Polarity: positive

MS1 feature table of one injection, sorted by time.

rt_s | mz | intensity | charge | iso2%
1037 | 582.587 | 4.6e1 | - | -
1037 | 546.496 | 2.9e1 | - | -
1037 | 526.519 | 2.3e1 | - | -
1037 | 539.517 | 2.3e1 | - | -
1037 | 684.212 | 2.2e1 | - | -
1038 | 634.619 | 4.9e1 | - | -
1038 | 551.526 | 3.0e1 | - | -
1038 | 586.536 | 2.5e1 | - | -
1038 | 764.529 | 1.7e1 | - | -
1038 | 538.535 | 3.7e1 | - | -
1038 | 563.530 | 2.9e1 | - | -
1039 | 624.629 | 3.8e1 | - | -
1039 | 217.108 | 3.0e1 | - | -
1039 | 621.605 | 2.7e1 | - | -
1039 | 103.957 | 2.7e1 | - | -
1039 | 304.977 | 1.7e1 | - | -
1039 | 595.579 | 3.3e1 | - | -
1039 | 613.535 | 1.9e1 | - | -
1039 | 488.346 | 1.1e1 | - | -
1040 | 618.593 | 5.5e1 | - | -
1040 | 301.166 | 1.1e1 | - | -
1040 | 651.544 | 9.4e0 | - | -
1040 | 537.383 | 9.2e0 | - | -
1040 | 780.733 | 9.2e0 | - | -
1040 | 550.527 | 4.2e1 | - | -
1040 | 566.563 | 3.9e1 | - | -
1040 | 562.533 | 3.5e1 | - | -
1040 | 676.657 | 3.3e1 | - | -
1040 | 650.654 | 3.2e1 | - | -
1040 | 536.512 | 3.1e1 | - | -
1040 | 498.491 | 1.2e1 | - | -
1041 | 399.308 | 4.8e1 | - | -
1041 | 636.634 | 4.7e1 | - | -
1041 | 525.501 | 2.1e1 | - | -
1041 | 519.466 | 1.6e1 | - | -
1041 | 466.422 | 1.6e1 | - | -
1041 | 770.728 | 9.1e0 | - | -
1041 | 265.967 | 3.3e1 | - | -
1041 | 560.523 | 2.4e1 | - | -
1041 | 531.383 | 2.2e1 | - | -
